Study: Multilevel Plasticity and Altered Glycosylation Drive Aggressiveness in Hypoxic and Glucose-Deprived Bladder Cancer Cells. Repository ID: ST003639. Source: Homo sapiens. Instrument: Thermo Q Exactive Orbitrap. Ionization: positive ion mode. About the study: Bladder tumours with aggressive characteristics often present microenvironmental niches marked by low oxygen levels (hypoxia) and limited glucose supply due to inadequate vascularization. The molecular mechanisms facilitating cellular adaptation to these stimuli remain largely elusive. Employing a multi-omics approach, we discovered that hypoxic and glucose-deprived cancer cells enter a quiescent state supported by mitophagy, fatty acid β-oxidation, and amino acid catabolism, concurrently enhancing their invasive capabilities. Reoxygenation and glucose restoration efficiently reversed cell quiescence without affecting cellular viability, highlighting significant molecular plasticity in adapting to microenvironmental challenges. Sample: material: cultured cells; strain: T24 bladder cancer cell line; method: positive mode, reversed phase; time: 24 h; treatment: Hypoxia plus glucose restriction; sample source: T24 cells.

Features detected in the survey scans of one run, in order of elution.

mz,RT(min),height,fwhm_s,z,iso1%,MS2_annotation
102.5360,6.88,7.6e5,285,-,-,
181.9882,6.90,2.3e6,377,-,-,
153.9933,6.90,2.3e6,351,-,-,
109.5220,6.90,2.1e6,339,-,-,
154.0049,6.90,3.7e5,308,-,-,
168.0162,6.90,3.7e5,334,-,-,
139.0179,6.92,1.8e6,283,-,-,
109.0228,6.94,4.0e5,8,-,-,
227.2005,6.98,6.8e5,9,1,15,C14H27O2+
400.3419,7.05,1.4e7,9,1,26,CAR 16:0; C23H45NO4 [M+H]+
81.5213,7.05,3.0e6,8,-,-,
415.2112,7.05,1.5e6,9,1,26,
437.1933,7.05,8.4e5,10,1,24,
453.1672,7.05,7.8e5,9,1,25,
109.0228,7.05,3.5e5,35,-,-,
89.5077,7.09,1.7e6,5,-,-,
99.5317,7.16,4.4e5,392,-,-,
149.0598,7.18,7.3e5,9,1,9,C9H9O2+
337.1043,7.18,4.9e5,9,1,19,
110.5221,7.20,4.2e5,29,-,-,
255.9441,7.22,5.8e5,187,-,-,
164.0668,7.22,3.5e5,298,-,-,
426.3574,7.24,7.3e6,8,1,26,C25H48NO4+
81.5213,7.26,3.0e6,10,-,-,
237.1848,7.31,3.8e5,14,1,19,
259.1667,7.31,3.3e5,10,-,-,
81.5212,7.33,2.9e6,5,-,-,
219.1743,7.33,4.6e5,17,1,18,
201.1638,7.33,3.0e5,10,-,-,
342.3364,7.35,3.6e5,9,1,20,
358.3676,7.39,1.1e6,8,1,22,C22H48NO2+
309.1256,7.39,2.9e5,8,-,-,
402.3939,7.42,5.1e5,8,1,24,
414.3575,7.44,8.7e5,9,1,27,C24H48NO4+
200.2009,7.44,5.1e5,14,1,14,
111.0206,7.46,5.2e5,196,-,-,
253.1798,7.48,2.9e5,8,-,-,
139.9879,7.50,4.0e5,199,-,-,
81.5213,7.52,2.8e6,39,-,-,
374.3627,7.52,4.4e5,8,1,21,
368.3522,7.55,6.5e5,8,1,28,
111.0395,7.57,8.5e5,298,-,-,
185.0234,7.76,3.5e5,190,-,-,
496.3395,7.83,8.1e5,9,1,29,LPC 16:0; C24H50NO7P [M+H]+
428.3731,7.85,1.4e7,7,1,28,
104.1074,7.85,3.3e5,12,-,-,
327.0778,7.87,3.4e5,8,1,19,
267.1717,7.92,4.2e5,9,1,15,C12H28O4P+
122.5474,7.94,6.3e5,147,-,-,
522.3552,7.94,4.1e5,8,1,32,
454.3889,8.01,6.1e5,8,1,30,C27H52NO4+
265.2161,8.07,8.9e5,7,1,22,
385.7539,8.09,3.1e5,96,-,-,
480.3084,8.12,5.6e5,8,1,25,LPE 18:1; C23H46NO7P [M+H]+
438.2978,8.14,4.5e5,8,1,21,
522.3553,8.18,1.0e6,8,1,26,LPC 18:1; C26H52NO7P [M+H]+
104.1074,8.18,4.1e5,9,-,-,
280.6547,8.18,3.4e5,8,2,27,
151.0965,8.23,3.2e5,12,-,-,
308.2793,8.25,9.1e5,8,1,18,C16H38NO4+
291.2527,8.25,7.9e5,9,1,16,
247.2267,8.25,5.9e5,7,1,15,C14H31O3+
352.3055,8.25,3.4e5,8,-,-,
245.1746,8.25,3.2e5,7,-,-,
355.2241,8.27,3.3e5,8,-,-,
480.3447,8.32,3.2e5,12,1,29,
89.0715,8.45,1.2e6,5,-,-,
399.2504,8.47,1.6e6,8,1,19,C18H40O7P+
163.0753,8.47,7.4e5,13,1,11,C10H11O2+
351.0990,8.58,2.2e6,8,1,20,
313.1431,8.60,1.2e7,7,1,22,C19H20O4 [M+H]+
335.1250,8.60,4.6e6,8,1,19,
319.1514,8.60,7.2e5,8,1,24,
364.2691,8.63,7.1e5,7,-,-,C18H38NO6+
143.1067,8.63,3.5e5,9,-,-,
456.4044,8.67,3.5e5,9,1,31,
173.0786,8.67,3.1e5,103,-,-,
269.2473,8.72,5.8e5,8,-,-,C17H33O2+
149.0113,8.74,7.7e5,5,-,-,
223.0963,8.76,3.1e6,7,1,15,
285.1669,8.76,1.4e6,25,1,18,
363.1111,8.76,9.9e5,9,1,19,
404.1377,8.76,6.1e5,9,1,19,
83.0610,8.76,5.7e5,360,-,-,
167.0338,8.76,4.6e5,7,-,-,
149.0233,8.78,2.0e8,8,1,9,
279.1587,8.78,1.4e8,8,1,18,
301.1407,8.78,1.8e7,9,1,16,
317.1146,8.78,6.1e6,9,1,17,
190.0498,8.78,3.9e6,9,1,13,C10H8NO3+
121.0286,8.78,3.9e6,9,1,8,
318.6455,8.78,1.4e6,6,2,37,
579.2920,8.78,1.4e6,9,1,30,
437.2080,8.78,1.3e6,5,2,49,
200.0832,8.78,1.2e6,9,2,22,
641.2620,8.78,6.8e5,5,1,32,
298.1323,8.78,5.3e5,6,2,40,
302.0697,8.78,4.9e5,9,-,-,
429.2193,8.78,4.0e5,5,2,60,
290.1435,8.78,3.6e5,6,2,53,
326.1935,8.78,3.5e5,25,-,-,
246.0071,8.78,3.2e5,8,-,-,
444.6957,8.78,3.1e5,5,-,-,
343.0963,8.78,3.0e5,8,-,-,
205.0859,8.80,3.0e7,8,1,13,
563.3184,8.80,6.0e5,16,1,37,
220.5965,8.80,5.6e5,9,2,21,
347.1337,8.80,2.9e5,9,-,-,
149.0040,8.82,3.5e5,10,-,-,
369.3514,8.85,3.8e5,63,1,27,
273.1847,8.85,3.0e5,8,-,-,
261.2423,9.00,8.0e5,7,1,14,
322.2949,9.00,4.0e5,9,-,-,
305.2684,9.00,3.5e5,12,1,16,
482.3239,9.09,3.0e5,8,1,30,
172.1331,9.23,3.3e5,7,-,-,
524.3708,9.23,3.3e5,8,1,30,
308.2581,9.34,5.2e5,7,1,18,
403.2323,9.52,4.9e5,5,-,-,
502.3159,9.59,1.3e6,5,1,33,C29H44NO6+
485.2895,9.59,8.0e5,5,-,-,C29H41O6+
228.2321,9.59,3.0e5,8,-,-,
280.2633,9.61,4.5e5,8,1,19,
761.5859,9.66,7.1e5,131,-,-,
701.5574,9.66,4.4e5,54,1,40,SM 34:2;O2; C39H77N2O6P [M+H]+
704.5210,9.66,3.8e5,115,1,44,PC 30:1; C38H74NO8P [M+H]+
336.3105,9.68,5.2e5,7,-,-,
380.3369,9.68,4.5e5,7,-,-,
424.3629,9.68,3.2e5,7,-,-,
275.2580,9.70,7.2e5,8,1,15,
319.2841,9.70,3.4e5,7,-,-,
84.0814,9.75,2.1e6,38,-,-,
704.5761,9.75,4.1e5,65,-,-,
251.0466,9.86,1.9e6,7,1,13,
173.0786,9.86,2.9e5,86,-,-,
352.3207,9.89,4.9e5,7,1,22,
706.5364,9.95,5.7e5,134,-,-,PC 30:0; C38H76NO8P [M+H]+
732.5518,10.11,2.3e6,130,1,44,
760.5823,10.11,1.6e6,122,-,-,PC 34:1; C42H82NO8P [M+H]+
758.5669,10.11,1.2e6,405,1,50,PC 34:2; C42H80NO8P [M+H]+
703.5730,10.11,9.3e5,69,-,-,
786.5980,10.11,7.4e5,144,1,50,PC 36:2; C44H84NO8P [M+H]+
730.5363,10.11,4.4e5,111,1,43,PC 32:2; C40H76NO8P [M+H]+
200.1645,10.11,3.7e5,7,-,-,
256.2633,10.14,2.6e6,5,1,16,
654.3306,10.32,2.2e6,4,1,35,
637.3041,10.32,1.4e6,4,1,37,
282.2790,10.38,1.0e6,5,1,20,
315.2528,10.52,2.0e6,11,1,18,Dibutyl sebacate; C18H34O4 [M+H]+
135.9802,10.52,3.4e5,8,-,-,
270.2790,10.54,3.2e6,7,1,17,C17H36NO+
169.1699,10.54,6.9e5,334,-,-,C10H21N2+
100.1126,10.54,4.3e5,396,-,-,Cyclohexylamine; C6H13N [M+H]+
136.0161,10.54,4.2e5,23,-,-,
332.2793,10.54,3.8e5,9,1,19,
174.1278,10.56,8.7e6,504,1,13,2;2;4-Trimethyl-1;2-dihydroquinoline; C12H15N [M+H]+
610.1830,10.56,2.4e6,65,1,54,
420.3317,10.56,2.3e6,5,1,23,
178.0685,10.56,1.4e6,324,-,-,C10H12NS+
176.1434,10.56,1.4e6,749,-,-,
192.0841,10.56,1.4e6,349,-,-,C11H14NS+
171.1380,10.56,6.1e5,9,-,-,
94.0657,10.56,3.6e5,548,-,-,
130.0653,10.59,4.0e5,549,-,-,
354.3364,10.61,6.1e5,8,1,25,C22H44NO2+
152.0329,10.61,3.1e5,313,-,-,
113.1077,10.63,1.3e6,350,-,-,C6H13N2+
212.0198,10.63,5.3e5,309,-,-,
335.2214,10.63,4.6e5,8,1,25,
135.9789,10.63,4.3e5,8,-,-,
102.0918,10.65,8.2e5,397,1,6,C5H12NO+
136.0216,10.68,6.3e7,90,1,7,
150.0372,10.68,7.0e6,93,1,9,C8H8NS+
182.0092,10.68,9.7e5,312,-,-,
164.0528,10.68,9.3e5,323,-,-,C9H10NS+
137.0210,10.68,4.2e5,94,-,-,
98.0718,10.68,3.1e5,335,-,-,
282.2215,10.70,6.3e5,8,1,22,
517.3670,10.70,2.9e5,5,-,-,
108.0812,10.72,8.9e5,548,-,-,C7H10N+
136.0634,10.72,4.8e5,145,-,-,
106.0656,10.72,3.4e5,810,-,-,
228.1958,10.77,6.4e6,7,1,15,C13H26NO2+
226.1801,10.77,3.6e6,7,1,14,C13H24NO2+
144.9821,10.77,3.5e6,353,-,-,
209.1536,10.77,8.8e5,7,-,-,C13H21O2+
244.1907,10.77,7.7e5,7,-,-,
208.1696,10.77,6.8e5,5,-,-,C13H22NO+
198.1853,10.77,4.7e5,5,-,-,
191.1430,10.77,4.5e5,7,-,-,
173.1326,10.77,4.5e5,5,1,22,
193.1588,10.77,3.8e5,5,-,-,
211.1693,10.77,3.3e5,7,-,-,
135.9802,10.81,3.8e5,17,-,-,
146.9803,10.83,1.5e6,347,-,-,
173.1649,10.83,7.8e5,332,-,-,
124.0871,10.83,5.2e5,300,-,-,
543.3823,10.83,5.1e5,4,-,-,
136.0647,10.83,3.9e5,20,-,-,
228.1958,10.92,5.3e6,7,1,14,C13H26NO2+
